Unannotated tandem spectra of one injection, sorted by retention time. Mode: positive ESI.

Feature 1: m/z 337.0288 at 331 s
217.082, 100
147.042, 55
101.951, 40
321.051, 36
217.144, 35
133.024, 35
163.046, 35
107.093, 31
171.042, 31
129.068, 29
258.082, 29
146.073, 27
163.898, 27
109.100, 26
144.988, 25
175.035, 24
156.939, 23
177.050, 23
207.084, 23
249.213, 23
147.075, 22
315.133, 20
307.102, 17
130.076, 16
219.037, 15
161.102, 13
320.893, 5

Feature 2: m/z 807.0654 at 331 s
437.192, 100
438.192, 44
305.077, 14
338.067, 13
439.206, 9
413.450, 9
367.415, 8
626.283, 8
243.947, 8
391.110, 8
301.162, 7
307.091, 7
316.775, 7
685.216, 7
306.080, 7
376.265, 7
436.407, 7
435.921, 7
349.168, 7
351.809, 7
393.137, 7
533.006, 7
147.885, 7
359.032, 6
407.957, 6
518.218, 6
669.006, 6
339.066, 6
417.975, 6
671.036, 6
303.123, 6
490.984, 6
510.212, 6
392.303, 6
761.347, 6
313.041, 5

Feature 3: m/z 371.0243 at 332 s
217.085, 100
163.039, 69
147.043, 56
133.028, 41
119.048, 39
185.057, 24
164.039, 20
174.066, 19
218.086, 19
193.049, 18
129.069, 17
175.036, 17
161.098, 15
106.041, 14
146.072, 14
105.035, 12
187.041, 12
219.091, 11
199.071, 11
159.045, 10
205.082, 10
160.014, 10
181.048, 9
158.069, 9
171.045, 9
131.085, 8
101.951, 8
121.033, 8
142.129, 8
98.106, 7
168.086, 7
191.069, 7
134.034, 7
191.810, 7
140.065, 7
131.048, 7

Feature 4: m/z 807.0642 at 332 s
437.193, 100
438.202, 24
454.162, 17
556.769, 16
393.306, 14
338.946, 13
392.304, 13
506.774, 13
453.184, 13
648.913, 12
638.104, 12
389.039, 11
765.389, 11
265.871, 11
468.794, 11
736.684, 11
281.957, 10
435.738, 10
481.012, 10
608.693, 10
799.639, 10
602.766, 9
539.769, 9
259.943, 9
303.672, 8
662.096, 8
463.770, 8
427.177, 7
440.208, 7
567.267, 7
437.473, 7
520.759, 7
304.106, 7
335.733, 7
306.913, 7
438.243, 7

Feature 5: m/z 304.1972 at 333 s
212.234, 100
173.024, 54
201.042, 51
126.913, 50
213.232, 48
202.221, 44
218.063, 44
231.102, 44
140.112, 43
158.064, 39
302.161, 37
233.070, 36
258.123, 34
168.067, 33
218.096, 33
219.099, 29
123.077, 15
218.131, 11

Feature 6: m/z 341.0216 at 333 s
165.018, 100
273.924, 28
183.029, 23
123.009, 21
120.082, 18
199.016, 17
125.126, 17
167.196, 17
176.045, 16
137.017, 16
227.057, 13
166.942, 10
163.035, 6

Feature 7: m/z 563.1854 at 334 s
173.084, 100
329.952, 93
337.127, 91
437.039, 75
511.926, 75
446.258, 70
322.064, 68
391.122, 67
144.930, 65
306.087, 65
183.172, 61
516.896, 60
252.865, 58
473.325, 58
183.840, 56
220.941, 56
471.274, 56
150.970, 54
339.679, 54
399.761, 54
401.211, 53
553.631, 53
338.890, 51
339.055, 51
305.088, 49
333.115, 49
374.811, 47
471.028, 47
451.935, 44
474.143, 40
465.661, 39
438.523, 32
339.011, 19
251.108, 18
390.060, 9
530.500, 9

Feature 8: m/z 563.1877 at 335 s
182.214, 100
285.044, 98
415.067, 94
158.967, 92
458.134, 92
135.000, 86
364.419, 86
247.063, 84
319.149, 84
215.205, 80
446.881, 74
413.265, 72
306.087, 68
337.111, 68
404.996, 64
436.944, 64
119.085, 62
561.461, 58
305.082, 56
252.913, 54
262.981, 54
426.815, 54
561.372, 52
357.112, 48
340.153, 46
561.423, 40
398.835, 30
400.033, 10

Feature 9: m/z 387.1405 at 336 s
257.109, 100
275.126, 100
230.106, 98
299.129, 94
242.105, 89
142.999, 87
379.791, 85
256.101, 80
116.979, 74
343.133, 74
239.141, 67
256.060, 67
312.768, 59
281.203, 11

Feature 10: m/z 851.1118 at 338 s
437.190, 100
438.194, 25
825.224, 20
592.219, 19
356.120, 19
437.120, 18
354.099, 17
563.785, 17
566.150, 17
107.972, 16
721.205, 16
451.953, 16
138.070, 16
440.225, 16
343.159, 15
551.079, 15
494.998, 15
537.377, 15
263.133, 14
214.275, 14
513.876, 14
351.027, 13
511.167, 13
520.882, 13
659.702, 13
533.187, 13
439.200, 12
447.917, 12
536.662, 12
303.125, 12
322.243, 12
693.999, 12
439.365, 11
415.822, 11
226.952, 10
437.706, 10

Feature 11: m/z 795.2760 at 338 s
136.008, 100
371.812, 98
505.065, 98
618.445, 98
463.839, 96
512.878, 92
409.185, 86
453.893, 86
780.152, 86
494.825, 82
602.379, 76
267.152, 74
396.098, 74
413.031, 74
666.113, 70
716.605, 70
438.207, 68
255.939, 66
471.838, 66
497.823, 66
437.190, 64
288.928, 62
560.750, 60
784.589, 58
677.275, 56
493.242, 54
491.083, 52
557.930, 52
559.897, 52
599.804, 52
310.789, 46
785.866, 44
688.013, 42
128.044, 40
239.067, 36
675.971, 34

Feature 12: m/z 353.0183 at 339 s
233.078, 100
163.042, 77
119.049, 72
205.083, 66
217.084, 46
105.033, 46
117.993, 42
305.364, 42
130.079, 39
147.855, 38
301.156, 37
195.030, 36
200.048, 34
164.041, 33
215.074, 33
280.973, 33
187.072, 32
134.033, 31
133.035, 28
172.047, 28
189.064, 28
134.063, 26
235.071, 26
292.189, 26
136.124, 24
233.277, 15
298.197, 11
217.920, 7

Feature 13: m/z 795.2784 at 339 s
105.033, 100
447.285, 67
267.110, 61
239.110, 59
189.053, 53
120.984, 52
697.138, 52
728.406, 52
207.113, 51
221.096, 51
414.010, 51
445.204, 51
498.218, 49
726.232, 49
788.122, 49
165.052, 48
242.111, 48
309.138, 48
132.984, 47
135.000, 47
162.993, 45
685.505, 45
281.951, 44
261.094, 43
382.068, 43
196.115, 41
249.233, 41
566.084, 41
368.879, 40
391.091, 40
545.361, 40
222.100, 39
339.148, 39
415.418, 39
481.847, 39
557.931, 39

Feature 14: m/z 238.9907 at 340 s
137.023, 100
129.034, 53
165.067, 49
139.055, 46
103.054, 26
164.056, 24
193.063, 23
166.074, 18
127.956, 18
154.025, 17
167.042, 16
164.988, 16
140.060, 15
210.010, 15
230.770, 15
192.020, 14
211.079, 14
118.043, 13
155.087, 13
229.029, 13
169.060, 13
175.033, 13
155.037, 12
190.020, 12
221.060, 12
109.027, 11
113.043, 11
104.062, 11
156.035, 11
197.111, 11
199.983, 11

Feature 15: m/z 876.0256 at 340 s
308.086, 100
531.201, 79
591.227, 37
532.194, 26
592.225, 26
281.139, 21
309.151, 21
267.134, 17
225.115, 15
235.154, 15
548.232, 15
187.112, 14
209.131, 14
309.089, 13
409.157, 13
149.099, 13
471.170, 13
263.138, 13
221.092, 13
221.138, 12
510.228, 12
315.162, 12
145.069, 12
290.084, 11
254.169, 11
229.135, 11
206.789, 11
222.109, 11
513.183, 11
255.006, 10
351.131, 10
532.263, 10
106.041, 10
120.112, 10
143.842, 10
193.795, 10

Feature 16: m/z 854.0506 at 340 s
105.034, 100
240.102, 63
327.156, 45
122.062, 38
281.154, 38
509.214, 35
309.149, 33
235.152, 32
133.067, 30
220.125, 29
286.114, 28
195.113, 27
369.168, 27
263.143, 26
248.120, 26
223.112, 24
252.112, 24
253.166, 23
149.094, 21
123.078, 20
121.067, 20
255.141, 20
510.214, 20
239.142, 19
185.125, 19
183.124, 19
268.095, 18
279.137, 18
287.109, 18
267.140, 18
249.129, 18
254.157, 17
299.167, 17
222.099, 17
227.104, 16
346.170, 16

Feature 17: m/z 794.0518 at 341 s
105.034, 100
240.101, 63
122.059, 58
118.064, 43
123.062, 26
149.057, 25
268.096, 23
99.050, 23
309.153, 23
267.145, 22
119.051, 22
299.160, 22
105.012, 19
221.010, 19
205.107, 18
238.129, 17
210.117, 17
193.088, 16
327.128, 16
152.085, 16
291.131, 16
151.102, 15
157.068, 15
221.090, 15
226.089, 15
373.034, 15
270.133, 15
388.177, 15
459.178, 15
106.051, 15
199.106, 15
133.070, 14
225.095, 14
226.119, 14
232.035, 14
175.077, 14

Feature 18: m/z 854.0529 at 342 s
105.034, 100
240.101, 85
286.107, 52
299.168, 45
327.162, 41
309.146, 35
509.207, 35
161.096, 34
291.140, 33
122.058, 32
253.156, 30
159.080, 29
237.131, 28
239.141, 27
267.135, 26
105.072, 26
281.153, 26
263.142, 24
227.145, 23
235.147, 23
285.151, 22
133.064, 21
197.094, 20
196.123, 20
211.109, 20
223.145, 19
345.167, 18
249.124, 18
209.136, 17
121.065, 17
253.120, 16
403.197, 16
133.104, 16
243.095, 16
261.131, 16
328.166, 16

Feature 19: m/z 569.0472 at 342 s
105.033, 100
220.126, 97
253.162, 84
248.111, 81
225.091, 77
182.071, 69
239.075, 69
327.159, 65
266.123, 60
195.119, 56
281.142, 55
210.104, 55
105.067, 54
195.081, 53
245.137, 53
197.094, 52
117.943, 51
227.114, 48
121.107, 48
234.104, 48
163.117, 46
185.103, 45
212.110, 45
167.083, 45
249.125, 45
273.124, 45
297.150, 45
149.057, 44
235.108, 44
197.128, 43
209.135, 42
143.088, 41
147.083, 41
310.158, 41
151.074, 40
158.106, 40

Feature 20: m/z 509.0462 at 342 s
297.156, 100
142.124, 69
105.035, 64
276.117, 57
171.077, 48
167.071, 44
180.221, 44
213.137, 44
133.067, 43
156.092, 43
211.110, 43
206.066, 42
235.166, 42
239.147, 42
506.363, 42
163.069, 41
223.107, 41
278.051, 41
355.126, 40
390.171, 40
161.065, 39
248.112, 39
149.047, 37
169.096, 37
249.060, 37
314.047, 37
179.090, 36
187.107, 36
189.089, 36
207.116, 36
206.100, 35
145.065, 34
172.114, 33
215.112, 33
175.112, 32
342.890, 32

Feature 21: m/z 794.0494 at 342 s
240.105, 100
122.060, 75
105.033, 63
327.161, 49
286.111, 45
247.106, 33
309.149, 33
248.124, 31
236.076, 28
105.906, 27
199.120, 26
209.134, 26
668.133, 24
148.057, 23
197.059, 23
225.163, 23
119.087, 22
165.087, 22
165.995, 22
252.128, 22
173.064, 21
269.088, 21
408.302, 21
107.089, 21
281.116, 20
118.097, 20
171.105, 20
643.259, 20
136.076, 20
156.097, 20
193.083, 20
195.116, 20
198.133, 20
268.093, 20
426.035, 20
472.236, 20

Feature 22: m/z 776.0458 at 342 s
240.101, 100
105.034, 60
149.101, 46
119.053, 45
268.097, 44
240.152, 42
106.035, 41
203.083, 40
95.088, 40
251.137, 39
733.335, 39
220.123, 37
248.125, 37
297.146, 37
118.065, 36
116.927, 35
233.128, 34
117.085, 32
239.138, 31
309.153, 31
376.185, 31
196.076, 31
239.095, 30
281.150, 30
222.109, 29
253.157, 29
256.146, 29
263.108, 29
411.108, 29
474.973, 29
592.210, 29
652.662, 29
212.115, 28
254.178, 28
189.124, 27
241.106, 27

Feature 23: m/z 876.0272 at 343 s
308.089, 100
532.203, 26
531.197, 19
105.033, 18
253.163, 16
221.135, 13
593.231, 12
547.225, 12
513.184, 11
281.151, 11
310.092, 10
409.160, 10
220.121, 9
533.203, 9
255.141, 9
309.090, 9
195.091, 9
275.155, 8
339.191, 8
517.802, 8
660.811, 8
251.147, 8
291.141, 8
365.198, 8
188.080, 8
385.178, 8
144.040, 7
124.952, 7
135.079, 7
149.095, 7
183.121, 7
319.131, 7
541.078, 7
138.063, 7
161.096, 7
215.064, 7

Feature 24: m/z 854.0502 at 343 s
281.157, 100
327.163, 81
286.100, 74
105.035, 59
253.162, 57
291.131, 55
328.160, 51
509.221, 51
149.092, 49
247.141, 49
287.101, 49
309.139, 48
227.138, 47
177.095, 46
240.098, 46
299.167, 46
565.124, 46
166.076, 40
237.963, 40
255.128, 39
225.125, 38
232.105, 38
310.166, 37
244.131, 37
267.139, 37
756.999, 37
119.051, 36
263.139, 35
268.102, 35
785.786, 35
239.110, 34
510.211, 34
171.115, 34
194.838, 34
255.163, 34
437.212, 34

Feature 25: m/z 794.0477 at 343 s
105.033, 100
245.130, 74
267.148, 71
149.103, 67
109.025, 65
147.047, 65
236.112, 65
160.905, 64
309.142, 62
240.109, 60
251.099, 59
161.059, 58
193.088, 58
155.084, 57
158.930, 57
152.070, 56
253.160, 56
156.954, 53
235.143, 53
791.644, 53
265.972, 52
106.037, 51
169.104, 51
220.123, 49
118.066, 48
209.094, 48
225.082, 48
609.768, 48
104.957, 47
160.078, 47
263.136, 47
724.366, 47
119.046, 45
148.081, 45
445.871, 45
201.085, 44

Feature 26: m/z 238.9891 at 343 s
137.019, 100
144.000, 63
107.016, 62
139.054, 62
129.041, 61
113.985, 52
138.175, 49
168.055, 46
221.050, 44
197.108, 43
211.125, 35
140.060, 27
165.072, 20
224.142, 18

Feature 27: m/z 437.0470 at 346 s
357.891, 100
173.053, 80
121.105, 77
391.148, 77
107.107, 76
254.130, 71
174.990, 70
133.069, 67
120.082, 65
330.958, 62
317.200, 61
337.127, 61
152.948, 58
245.108, 56
220.927, 55
373.130, 55
380.090, 50
205.079, 47
106.979, 44
292.335, 39
313.993, 39
390.654, 39
394.044, 38
371.137, 35
162.975, 27
222.902, 27
145.029, 26
376.169, 26
303.135, 24
383.087, 24
382.881, 23
313.060, 20
287.300, 18
303.100, 17
377.409, 17

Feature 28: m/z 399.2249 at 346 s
296.294, 100
297.295, 50
113.136, 33
313.186, 32
298.306, 22
269.917, 21
115.935, 20
145.137, 17
147.177, 15

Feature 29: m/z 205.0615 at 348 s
128.053, 100
188.107, 54
170.965, 51
109.073, 43

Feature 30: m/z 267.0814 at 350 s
98.985, 100
253.112, 22
160.081, 21
209.048, 19
210.966, 19
114.949, 17
107.081, 16
99.989, 15
219.008, 13
110.973, 12

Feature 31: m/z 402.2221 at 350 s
283.263, 100
144.081, 14
147.073, 13
109.102, 12
285.267, 12
270.003, 11
284.258, 10
287.084, 10
283.343, 9
356.210, 8
283.732, 7
285.303, 7
175.162, 6
223.862, 6
283.772, 6
284.765, 5

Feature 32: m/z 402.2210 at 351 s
283.260, 100
284.265, 41
202.805, 23
174.996, 20
139.113, 20
147.112, 20
198.890, 18
119.087, 17
139.985, 17
237.105, 16
250.932, 16
267.256, 16
95.082, 15
149.088, 15
124.086, 15
131.091, 14
278.885, 14
299.828, 14
97.097, 13
243.100, 13
225.043, 13
224.247, 12
245.202, 11
111.115, 11
233.086, 11
213.041, 10
296.292, 10
339.137, 10
172.901, 10
384.281, 9
276.716, 6
227.868, 6
283.327, 4
347.167, 4

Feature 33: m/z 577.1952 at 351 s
487.438, 100
352.027, 87
472.058, 84
155.961, 81
292.900, 81
161.080, 70
226.081, 68
367.061, 68
276.974, 67
414.877, 67
394.832, 65
415.031, 65
354.058, 62
424.828, 60
313.187, 59
228.171, 56
303.139, 56
334.928, 56
532.337, 56
442.998, 54
315.961, 51
248.821, 49
575.355, 49
409.177, 48
184.922, 44
308.209, 43
374.928, 43
536.105, 43
320.841, 41
575.632, 35
401.216, 32
391.178, 30
508.906, 27
145.094, 22
253.737, 8
543.294, 8

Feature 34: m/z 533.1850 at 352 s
111.080, 100
164.927, 86
526.124, 67
197.078, 65
353.133, 65
120.082, 63
331.861, 63
227.258, 60
451.763, 60
178.896, 56
457.002, 54
377.224, 51
444.398, 51
531.317, 51
250.879, 49
305.169, 46

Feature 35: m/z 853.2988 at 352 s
119.090, 100
619.862, 85
377.897, 74
176.030, 72
247.101, 68
588.100, 65
217.100, 60
717.975, 60
561.179, 59
277.077, 54
152.009, 53
381.111, 50
603.520, 50
729.766, 50
211.117, 49
261.129, 49
337.139, 47
666.689, 47
773.700, 47
654.718, 46
851.542, 46
523.789, 44
450.740, 43
520.142, 38
787.077, 37
300.918, 35
671.827, 35
718.748, 35
391.840, 32
356.139, 29
438.323, 29
465.264, 29
491.789, 29
546.789, 28
669.116, 22
661.421, 21

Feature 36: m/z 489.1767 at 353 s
132.982, 100
365.173, 100
122.949, 96
222.189, 93
449.269, 91
367.118, 89
162.941, 85
254.088, 85
402.173, 83
266.781, 78
365.073, 78
435.373, 78
445.170, 78
207.913, 76
242.916, 76
247.244, 76
342.697, 76
417.170, 76
267.174, 72
360.252, 72
135.000, 70
273.928, 70
310.042, 70
383.149, 70
437.181, 65
476.018, 65
419.182, 54
214.091, 52
365.240, 52
425.471, 50
222.913, 48
487.401, 46
305.075, 43
417.141, 41
486.874, 33
274.026, 30

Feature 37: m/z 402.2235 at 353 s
283.263, 100
182.142, 27
123.112, 25
252.021, 23
182.986, 23
97.099, 22
327.034, 22
139.112, 21
144.083, 21
281.717, 21
147.044, 20
175.976, 20
237.150, 20
304.185, 20
284.264, 19
282.803, 18
197.008, 17
160.081, 16
225.073, 12
281.299, 12
284.913, 12
332.161, 12
133.071, 10
294.148, 8
190.770, 8
283.055, 7
233.885, 6

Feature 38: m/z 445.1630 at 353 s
208.918, 100
358.007, 89
261.151, 87
126.998, 85
442.344, 83
287.144, 77
383.289, 74
315.190, 72
385.174, 70
289.750, 66
437.189, 57
443.332, 51
341.015, 40
381.071, 40
295.145, 38
101.025, 26

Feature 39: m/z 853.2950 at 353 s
353.271, 100
545.866, 83
306.219, 81
394.139, 71
477.861, 71
807.978, 71
387.125, 69
599.145, 69
240.938, 66
288.921, 64
226.955, 59
356.894, 59
392.848, 57
394.914, 57
640.993, 57
715.767, 57
680.697, 55
816.742, 55
787.896, 53
237.945, 52
697.730, 52
375.925, 50
850.959, 50
488.747, 48
457.529, 47
479.123, 47
752.793, 47
343.158, 45
720.947, 45
850.570, 43
588.775, 41
710.760, 41
741.586, 41
755.132, 40
851.743, 36
500.980, 34

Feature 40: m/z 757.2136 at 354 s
229.185, 100
732.422, 100
131.070, 96
371.161, 96
373.152, 96
473.234, 90
306.069, 88
370.454, 88
156.067, 85
371.121, 83
497.781, 83
524.197, 83
303.141, 81
431.978, 79
561.125, 79
723.711, 79
283.091, 77
594.758, 77
630.099, 77
670.984, 77
757.206, 77
381.180, 75
141.051, 71
163.038, 71
479.258, 71
287.137, 67
375.073, 63
734.983, 63
391.196, 58
753.749, 58
305.120, 56
664.289, 56
334.086, 54
419.233, 54
565.135, 54
243.112, 52

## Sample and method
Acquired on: maXis
Study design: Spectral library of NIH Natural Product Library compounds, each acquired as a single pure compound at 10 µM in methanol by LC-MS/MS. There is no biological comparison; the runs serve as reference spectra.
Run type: standard
Method: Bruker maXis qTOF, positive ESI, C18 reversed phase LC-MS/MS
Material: natural product library compound MLS001140379
Project: NIH Natural Products Library
Repository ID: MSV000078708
